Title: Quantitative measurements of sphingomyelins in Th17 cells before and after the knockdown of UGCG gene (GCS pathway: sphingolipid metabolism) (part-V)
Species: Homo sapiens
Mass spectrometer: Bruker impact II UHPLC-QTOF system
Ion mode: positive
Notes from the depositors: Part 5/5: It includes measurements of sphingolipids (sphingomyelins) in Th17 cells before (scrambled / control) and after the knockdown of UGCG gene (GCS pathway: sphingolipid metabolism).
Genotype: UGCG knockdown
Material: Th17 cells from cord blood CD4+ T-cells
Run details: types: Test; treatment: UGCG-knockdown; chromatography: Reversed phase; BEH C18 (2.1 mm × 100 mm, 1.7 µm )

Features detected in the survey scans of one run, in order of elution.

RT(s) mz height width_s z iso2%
870 192.886 1.3e3 38 - -
870 564.356 7.2e2 50 - -
871 553.367 7.6e2 4 - -
873 266.282 6.8e2 38 - -
875 510.295 7.8e2 49 - -
875 597.140 7.0e2 25 - -
875 532.798 7.0e2 4 - -
877 268.921 6.9e2 37 - -
878 371.237 7.8e2 3 - -
879 670.239 6.9e2 22 - -
880 483.379 7.0e2 34 - -
880 444.330 7.0e2 43 - -
881 413.305 7.3e2 24 - -
882 308.953 8.1e2 304 - -
883 228.267 8.5e2 86 - -
884 266.282 7.5e2 31 - -
884 442.336 7.5e2 48 - -
886 451.220 7.9e2 9 - -
886 393.293 7.7e2 52 - -
886 288.217 7.6e2 30 - -
886 569.497 6.9e2 91 - -
886 289.037 6.8e2 13 - -
888 477.303 7.9e2 10 - -
889 515.410 7.2e2 28 - -
889 399.323 6.9e2 20 - -
890 852.796 7.0e2 34 - -
892 339.919 7.0e2 41 - -
893 788.474 6.9e2 10 - -
894 318.825 8.2e2 30 - -
895 289.272 7.6e2 8 - -
895 237.910 4.3e3 414 - -
896 397.310 7.7e2 4 - -
897 230.210 2.5e3 252 - -
897 720.550 6.9e2 8 - -
898 580.418 8.0e2 38 - -
898 205.083 7.3e2 9 - -
899 846.698 9.5e2 16 - -
899 549.414 7.8e2 36 - -
902 451.219 8.9e2 6 - -
903 627.166 6.8e2 5 - -
903 242.283 4.0e3 501 - -
906 289.255 7.9e2 100 - -
906 759.634 8.2e2 251 - -
906 431.239 7.3e2 13 - -
906 596.220 6.9e2 19 - -
908 398.247 1.9e3 384 - -
908 387.231 1.2e3 15 - -
908 418.046 9.2e2 10 - -
908 325.319 8.8e2 171 - -
908 413.303 7.3e2 11 - -
908 607.447 7.0e2 3 - -
908 327.379 4.1e3 496 - -
908 382.273 2.4e3 380 - -
908 216.920 9.3e2 7 - -
909 294.937 4.8e3 3 - -
909 240.965 4.4e3 2 - -
909 430.911 4.3e3 2 - -
909 515.849 3.0e3 2 - -
909 378.898 2.9e3 3 - -
909 267.966 2.7e3 3 - -
909 463.835 2.6e3 3 1 51
909 295.955 2.3e3 2 - -
909 310.911 2.0e3 42 - -
909 269.964 2.0e3 3 - -
909 651.822 1.9e3 2 - -
909 309.970 1.8e3 2 - -
909 446.886 1.8e3 3 - -
909 444.927 1.8e3 2 - -
909 583.836 1.7e3 3 - -
909 498.899 1.7e3 2 - -
909 256.939 1.4e3 3 - -
909 360.360 1.4e3 328 - -
909 531.822 1.3e3 3 - -
909 323.986 1.3e3 3 - -
909 703.410 1.3e3 4 - -
909 460.900 1.2e3 2 - -
909 281.902 1.2e3 4 - -
909 477.851 1.2e3 3 - -
909 314.884 1.1e3 3 - -
909 258.898 1.1e3 6 - -
909 409.864 1.0e3 2 - -
909 277.909 9.1e2 6 - -
909 553.366 8.2e2 24 - -
909 736.572 8.2e2 21 - -
909 392.914 7.9e2 2 - -
909 897.724 6.9e2 4 - -
909 325.902 5.1e3 2 - -
909 532.798 4.8e3 2 - -
909 534.797 4.1e3 2 - -
909 327.861 4.0e3 2 1 65
909 396.824 4.0e3 2 - -
909 461.877 3.9e3 2 - -
909 706.534 3.8e3 2 - -
909 398.822 3.7e3 2 - -
909 393.890 3.4e3 2 - -
909 245.898 3.2e3 2 - -
909 395.848 2.9e3 2 - -
909 259.914 2.9e3 2 - -
909 376.940 2.7e3 2 - -
909 550.771 2.6e3 2 - -
909 548.773 2.3e3 2 - -
909 339.918 2.3e3 2 - -
909 327.901 2.2e3 2 - -
909 306.893 2.1e3 2 - -
909 788.610 2.0e3 3 1 -
909 546.814 1.9e3 2 - -
909 529.864 1.8e3 2 - -
909 271.931 1.7e3 2 - -
909 397.846 1.7e3 2 - -
909 395.889 1.7e3 2 - -
909 279.875 1.6e3 3 - -
909 475.893 1.6e3 3 - -
909 277.876 1.6e3 2 - -
909 463.875 1.6e3 2 - -
909 308.953 1.5e3 2 - -
909 341.876 1.5e3 2 - -
909 756.546 1.4e3 3 - -
909 549.748 1.3e3 2 - -
909 597.139 1.3e3 2 - -
909 720.586 1.3e3 3 - -
909 224.173 1.3e3 4 - -
909 341.916 1.2e3 2 - -
909 531.861 1.1e3 3 - -
909 244.900 1.0e3 3 - -
909 305.907 9.8e2 3 - -
909 874.728 9.8e2 8 - -
909 309.936 9.8e2 3 - -
909 271.966 9.4e2 2 - -
909 543.879 9.2e2 2 - -
909 923.739 9.1e2 29 - -
909 901.755 8.9e2 4 - -
909 666.430 8.6e2 9 - -
909 259.873 8.5e2 3 - -
909 748.580 8.0e2 65 - -
909 789.675 7.5e2 5 - -
909 686.436 7.4e2 70 - -
909 412.225 7.2e2 12 - -
909 829.718 7.1e2 5 - -
909 246.896 6.9e2 4 - -
910 226.190 2.1e3 3 - -
910 244.200 2.1e3 3 - -
910 441.333 1.8e3 8 - -
910 241.201 1.5e3 3 - -
910 281.232 7.5e2 2 - -
910 242.184 7.4e2 3 - -
910 765.443 7.0e2 3 - -
910 397.309 2.4e3 3 1 -
910 725.552 1.4e3 4 - -
910 663.541 1.3e3 2 - -
910 371.256 1.3e3 22 - -
910 457.308 1.2e3 12 - -
910 326.206 1.1e3 13 - -
910 764.359 9.4e2 3 - -
910 604.293 9.1e2 4 - -
910 694.462 8.0e2 29 - -
910 491.214 7.7e2 4 - -
910 279.252 7.5e2 3 - -
910 300.335 7.3e2 3 - -
910 748.365 6.9e2 3 - -
911 790.554 2.3e3 5 1 -
911 382.684 1.2e3 4 2 -
911 657.268 8.0e2 4 - -
911 684.388 7.3e2 3 - -
911 675.278 1.7e3 4 - -
911 551.500 1.4e3 4 1 -
911 762.524 1.2e3 4 - -
911 666.502 1.1e3 4 1 -
911 462.235 7.2e2 5 - -
912 675.328 9.8e2 4 1 -
912 549.243 8.2e2 3 - -
912 519.226 7.2e2 4 - -
912 258.107 9.5e2 5 - -
912 224.126 7.5e2 7 - -
913 235.117 1.1e3 5 - -
914 268.102 1.2e3 4 - -
916 237.910 1.2e3 5 - -
916 365.103 1.1e3 3 - -
916 381.078 7.1e2 2 - -
916 212.894 1.3e3 4 - -
916 232.926 8.3e2 4 - -
917 214.915 1.4e3 4 - -
917 226.986 9.0e2 4 - -
918 244.877 3.1e3 13 - -
918 246.874 1.2e3 14 - -
919 242.879 2.4e3 15 - -
919 228.908 3.5e3 8 - -
919 273.006 1.5e3 22 - -
919 320.893 7.4e2 5 - -
920 233.888 2.9e3 8 - -
920 243.884 1.6e3 8 - -
920 291.053 9.8e2 18 - -
920 232.903 8.7e2 9 - -
920 263.098 7.3e2 3 - -
920 226.911 7.2e2 5 - -
920 230.906 3.6e3 8 - -
920 261.100 1.5e3 6 - -
920 268.919 1.2e3 7 - -
920 243.907 7.7e2 9 - -
920 269.933 7.1e2 6 - -
921 256.904 4.8e3 8 - -
921 288.056 1.0e3 16 - -
921 219.862 9.0e2 8 - -
921 266.959 8.4e2 7 - -
921 322.892 7.8e2 9 - -
922 266.923 1.1e3 6 - -
922 233.889 2.5e3 8 - -
922 245.905 8.3e2 8 - -
922 290.053 6.9e2 16 - -
923 287.022 2.9e3 25 1 54
923 283.048 1.2e3 19 - -
923 275.005 7.3e2 26 - -
923 251.880 7.4e2 12 - -
924 289.037 8.9e2 18 - -
924 308.051 7.6e2 29 - -
925 341.772 1.2e3 11 - -
926 221.860 1.3e3 18 - -
926 277.876 1.7e3 18 - -
926 339.774 8.2e2 13 1 -
927 234.877 7.2e2 9 - -
928 279.874 1.7e3 13 - -
929 232.879 7.5e2 11 - -
929 291.892 6.9e2 10 - -
930 249.881 8.9e2 12 - -
930 635.869 7.5e2 33 - -
932 268.915 1.1e3 11 - -
939 258.898 9.7e2 23 - -
939 284.897 3.3e3 30 - -
939 268.921 1.3e3 30 - -
940 252.949 1.2e3 20 - -
940 352.883 7.0e2 10 - -
942 306.038 7.0e2 56 - -
948 297.039 8.5e2 35 1 -
959 352.046 7.1e2 12 - -
981 268.915 7.0e2 10 - -
992 211.122 7.2e2 5 - -
1020 215.115 7.7e2 22 - -
1033 347.155 7.6e2 16 - -
1046 241.095 7.1e2 5 - -
